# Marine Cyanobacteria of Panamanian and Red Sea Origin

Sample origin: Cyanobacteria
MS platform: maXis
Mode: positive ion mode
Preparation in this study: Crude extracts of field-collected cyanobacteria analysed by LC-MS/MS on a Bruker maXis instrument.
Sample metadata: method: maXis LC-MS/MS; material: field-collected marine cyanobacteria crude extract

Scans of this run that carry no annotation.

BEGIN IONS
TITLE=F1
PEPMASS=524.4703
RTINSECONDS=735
522.5948 700
522.3730 215
521.4810 119
521.3690 549
509.4697 77
508.4612 164
507.4609 299
506.4579 999
505.4146 61
491.4604 64
490.4707 65
298.3507 108
251.2574 61
250.2589 77
156.1031 127
142.9395 88
139.0941 62
138.0900 279
112.0769 88
110.1053 85
104.0525 89
94.0673 85
END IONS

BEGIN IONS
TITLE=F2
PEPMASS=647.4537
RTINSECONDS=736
647.4500 999
645.4939 32
645.4537 37
644.4362 29
632.6309 22
631.6381 42
630.6221 41
537.3323 46
536.3289 81
535.3239 291
517.3115 27
424.2011 28
423.1973 134
405.1863 21
392.2161 20
390.2487 35
388.2713 20
378.2325 21
341.2054 33
311.0787 41
297.0960 21
264.2646 26
END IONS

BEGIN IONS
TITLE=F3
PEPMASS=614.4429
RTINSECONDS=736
614.4391 999
612.5843 15
559.3795 12
558.3804 22
505.3333 14
504.3145 24
503.3171 78
502.3130 237
447.2523 13
391.1909 42
390.2377 20
390.1882 86
387.2552 14
372.1781 39
361.2256 19
360.2298 14
334.1261 16
316.1149 14
311.2549 19
309.2320 17
256.2307 12
109.1030 17
END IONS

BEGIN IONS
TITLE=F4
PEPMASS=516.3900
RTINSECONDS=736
516.3876 999
514.7699 53
514.5005 31
513.3852 27
498.3710 46
407.2435 39
255.1202 52
248.1080 59
220.1105 27
199.0573 39
181.0891 43
181.0472 42
167.1117 28
167.0552 27
152.0526 55
148.1073 31
140.0484 35
139.0482 27
133.0628 27
113.1280 39
111.0255 36
46.9624 29
END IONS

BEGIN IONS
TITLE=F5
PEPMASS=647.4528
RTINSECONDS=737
647.4496 999
645.4774 84
644.4576 44
628.5831 33
536.3314 55
535.3246 254
517.3099 46
424.2025 49
423.1970 96
405.1851 75
390.2406 74
358.1855 32
349.2461 31
334.2139 32
311.0723 43
282.2805 40
264.2690 36
262.1269 38
206.0983 36
146.1191 34
118.9982 31
99.0247 31
END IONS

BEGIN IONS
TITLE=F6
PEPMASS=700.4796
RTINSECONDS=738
700.4777 999
698.4860 140
640.4495 213
590.3845 249
589.3867 131
589.3730 287
588.3469 159
528.3304 127
505.3238 109
472.2759 112
459.3202 226
416.1967 93
408.2612 105
376.2224 297
376.1834 127
376.1252 95
375.1868 125
359.2324 95
320.1438 235
303.1677 90
256.1334 232
169.1722 102
END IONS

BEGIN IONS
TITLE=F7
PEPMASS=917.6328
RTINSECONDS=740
917.6301 999
915.6181 277
914.6815 130
914.5930 469
858.6062 86
855.5869 111
854.5780 89
801.5484 95
789.9946 115
745.6932 80
742.4547 142
640.2803 85
639.2650 80
579.2495 85
566.2692 90
366.2666 92
363.2671 166
351.1053 187
350.2280 117
307.0840 102
250.1794 171
146.1189 112
END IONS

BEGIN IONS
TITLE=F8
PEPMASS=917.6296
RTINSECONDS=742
917.6359 999
915.5909 661
914.6539 218
914.5962 715
857.6128 143
855.5859 129
789.9834 148
749.5249 120
743.4418 129
742.4548 155
637.3084 136
608.2604 185
579.2599 188
565.9498 120
552.2678 183
551.3546 115
525.2672 162
507.3346 113
363.2665 204
351.1059 221
339.1808 143
250.1805 260
END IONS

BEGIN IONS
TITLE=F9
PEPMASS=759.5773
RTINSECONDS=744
759.5715 999
757.5443 434
756.5342 49
648.4572 112
647.4442 268
589.4767 49
536.3266 65
535.3226 67
534.2731 48
533.2458 38
517.3226 39
426.2140 43
423.2112 57
411.3575 48
375.3274 48
313.2770 44
279.1400 48
277.1580 44
258.1386 55
206.8013 51
146.1161 43
118.0844 47
END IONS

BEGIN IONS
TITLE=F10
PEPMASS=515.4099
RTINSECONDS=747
515.4041 999
513.3679 50
448.2102 33
426.3533 42
290.3210 53
269.3028 54
238.1137 33
237.1102 278
195.1024 50
194.1226 101
193.1209 500
164.1054 51
115.9652 60
END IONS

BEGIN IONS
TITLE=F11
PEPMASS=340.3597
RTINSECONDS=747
340.3561 999
338.3342 103
277.1430 49
257.2682 44
247.8078 35
121.0998 28
END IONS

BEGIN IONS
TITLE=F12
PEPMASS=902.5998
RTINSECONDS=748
902.5967 999
900.5888 417
900.5033 99
899.5977 341
899.5068 114
846.5340 82
845.5331 123
790.4636 96
624.3094 82
623.2673 157
607.2690 91
605.2770 122
549.2303 99
531.2388 177
408.2249 137
350.1287 92
349.1296 256
342.1648 83
321.1367 110
317.1792 91
303.1200 109
285.1149 83
END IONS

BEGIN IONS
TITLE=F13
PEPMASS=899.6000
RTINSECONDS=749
899.5958 802
897.6035 746
895.7275 578
842.5627 511
840.5797 382
839.5613 376
733.4799 415
730.4479 460
726.4579 460
712.4753 600
623.2845 696
605.2772 842
559.2313 769
532.2395 421
531.2421 999
407.1781 483
406.1886 533
390.2328 427
349.1280 808
332.1932 399
303.1132 550
285.1066 477
END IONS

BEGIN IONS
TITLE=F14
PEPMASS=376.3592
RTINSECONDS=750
376.3559 999
374.2979 77
374.2458 639
342.2218 189
306.2875 99
232.1287 78
196.0955 85
194.1520 224
181.1441 59
180.1393 182
178.1207 111
124.0778 68
99.0265 73
END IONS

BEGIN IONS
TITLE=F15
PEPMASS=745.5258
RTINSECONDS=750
745.5215 999
743.5253 365
742.6498 64
742.5282 263
574.3596 69
518.2624 52
500.2541 47
489.3576 59
481.3248 69
376.2278 119
317.1243 75
288.1984 60
281.0505 75
268.1208 59
256.1740 71
239.2025 71
203.1044 48
189.1657 48
186.1244 77
173.1322 73
146.1207 55
END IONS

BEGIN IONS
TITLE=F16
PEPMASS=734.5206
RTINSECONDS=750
734.5186 999
732.5565 83
731.5732 86
731.4914 86
731.0874 63
660.5692 54
623.4509 64
622.3685 71
575.4858 60
520.3252 59
492.3442 123
474.3815 111
411.2770 52
408.2001 70
380.2039 68
351.2250 67
348.1839 168
333.1494 82
280.1263 59
118.0758 76
END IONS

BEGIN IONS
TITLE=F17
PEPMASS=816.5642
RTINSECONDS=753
816.5571 999
814.5454 511
813.5612 508
813.4815 114
759.5040 383
756.5383 137
704.4375 142
646.3494 125
642.4065 121
591.4872 171
445.2645 121
392.2358 117
353.2740 201
351.1780 128
324.1176 160
323.1110 772
306.1042 112
305.0983 376
295.1106 115
287.0893 208
261.1094 123
259.0982 158
END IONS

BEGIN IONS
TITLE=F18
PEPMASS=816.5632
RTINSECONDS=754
816.5599 999
814.5534 274
813.5618 409
763.4658 135
760.5037 187
759.4967 360
754.5429 191
703.4335 123
701.4589 121
699.4784 185
647.3715 173
591.4875 179
379.1681 194
362.1588 142
324.1190 119
323.1144 531
305.1035 656
287.0935 200
281.1022 205
277.1050 203
259.0989 278
241.0823 119
END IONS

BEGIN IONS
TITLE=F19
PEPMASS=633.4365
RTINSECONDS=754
633.4310 999
631.4498 185
631.4016 129
630.4887 80
630.4480 111
598.4615 77
589.5493 74
521.3107 151
482.1807 100
409.1823 80
407.2190 63
391.1972 66
390.2512 74
376.2259 77
358.2202 82
270.2310 78
194.0984 110
180.0977 64
162.0880 174
161.1263 57
135.1207 75
121.0657 65
END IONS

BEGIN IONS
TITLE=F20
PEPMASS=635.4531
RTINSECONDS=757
635.4482 999
633.5616 31
633.4341 706
633.2429 30
632.4706 151
524.3288 41
523.3270 212
522.3071 49
521.3123 160
465.2485 53
409.1819 51
388.2457 31
377.2439 44
376.2325 82
356.2341 40
353.1125 31
344.1863 32
313.2798 31
311.1849 42
295.1938 33
224.1119 36
223.1306 42
END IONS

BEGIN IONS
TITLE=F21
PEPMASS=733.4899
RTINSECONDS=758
733.4869 999
731.5215 42
730.5225 65
674.4662 60
673.4610 110
622.3728 38
621.3588 103
618.3967 23
561.3370 31
449.2154 30
436.2956 35
297.0978 73
280.0892 30
279.0859 156
261.0803 26
239.0880 40
235.0925 45
233.0843 30
207.1012 63
205.0839 34
161.0973 28
145.0638 23
END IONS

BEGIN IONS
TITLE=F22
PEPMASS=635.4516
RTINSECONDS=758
635.4496 999
633.4355 522
633.3517 46
632.4613 150
539.3488 40
524.3293 68
523.3799 48
523.3205 170
522.3171 48
521.3668 35
521.3099 120
411.1978 42
410.1908 44
409.1786 64
403.2580 39
393.2052 53
377.2355 31
376.2291 170
236.7299 40
194.0641 36
153.0612 42
97.0110 66
END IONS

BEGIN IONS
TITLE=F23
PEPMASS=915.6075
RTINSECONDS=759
915.6044 999
913.5999 107
912.6129 111
885.5618 83
856.5803 66
855.5707 97
854.5721 145
813.5584 77
794.5312 77
607.2467 80
591.2581 209
581.2589 58
565.2363 107
419.0655 58
418.1839 170
382.1714 83
378.2015 79
372.1797 61
354.1697 63
351.1018 77
310.1858 66
289.1061 61
END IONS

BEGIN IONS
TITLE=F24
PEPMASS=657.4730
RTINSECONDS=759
657.4691 999
655.4926 109
655.3253 93
654.3083 99
621.4221 43
554.4022 61
553.3980 47
380.2429 50
218.1881 65
178.0657 74
145.0619 43
140.0418 61
131.1660 63
130.1577 115
130.1022 64
128.1442 67
128.1069 492
126.0710 54
122.0959 216
END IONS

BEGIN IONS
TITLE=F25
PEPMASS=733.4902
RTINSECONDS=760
733.4871 999
731.5259 139
730.5364 78
674.4641 49
673.4689 181
621.3591 81
617.4001 52
562.3483 104
561.3381 120
509.2433 62
449.2044 63
436.2910 45
418.2938 50
297.0989 71
280.0919 47
279.0848 175
269.1002 52
261.0731 73
251.0914 55
235.0949 55
207.0986 62
189.0947 57
END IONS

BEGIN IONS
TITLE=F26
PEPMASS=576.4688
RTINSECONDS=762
574.4950 61
573.4113 93
534.4109 42
533.4029 99
532.4097 430
531.4070 999
513.3872 28
502.3807 37
346.2134 46
345.2085 88
291.2022 111
273.1872 63
177.0229 48
170.1983 52
169.1971 65
104.9988 120
END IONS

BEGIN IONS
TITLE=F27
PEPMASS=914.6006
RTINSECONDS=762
914.5983 999
912.7130 88
912.6111 120
911.5971 133
910.5978 101
856.6019 133
855.5751 112
854.5809 144
637.3027 148
592.2591 107
591.2585 268
579.2571 86
577.2739 107
565.2546 93
418.1858 186
400.1742 103
383.3085 93
380.2010 100
378.1912 103
361.1714 145
354.1696 123
351.1027 104
END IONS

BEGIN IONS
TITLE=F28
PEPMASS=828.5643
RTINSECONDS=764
828.5578 999
773.5389 72
771.5518 109
770.5579 116
769.5432 177
768.5322 123
719.4739 104
718.4448 100
656.4111 107
374.1617 121
346.1581 75
334.1642 136
332.1514 73
329.1568 82
328.1543 121
311.2565 103
307.1781 100
300.1595 74
288.1568 72
185.1572 72
122.0956 74
100.0765 82
END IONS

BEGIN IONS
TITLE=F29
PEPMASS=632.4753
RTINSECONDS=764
632.4712 300
630.4836 82
629.4194 81
523.3148 86
522.3065 74
521.3616 57
521.3062 201
488.4222 50
378.2229 59
377.2312 109
376.2313 999
360.2383 52
353.1224 71
344.2080 103
274.1576 54
218.0971 63
163.1003 56
162.0928 55
159.1214 59
140.0506 94
111.1190 63
101.0998 65
END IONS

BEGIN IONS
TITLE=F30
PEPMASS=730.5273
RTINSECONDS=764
730.5233 680
728.5104 238
674.4658 222
673.4634 370
621.3629 150
619.3994 114
618.3980 166
617.3929 133
561.3387 188
353.1583 129
311.2579 102
297.0967 362
280.0879 211
279.0856 999
262.0794 110
261.0753 280
251.0909 275
237.0801 106
233.0797 386
217.0845 95
215.0689 213
207.1012 173
END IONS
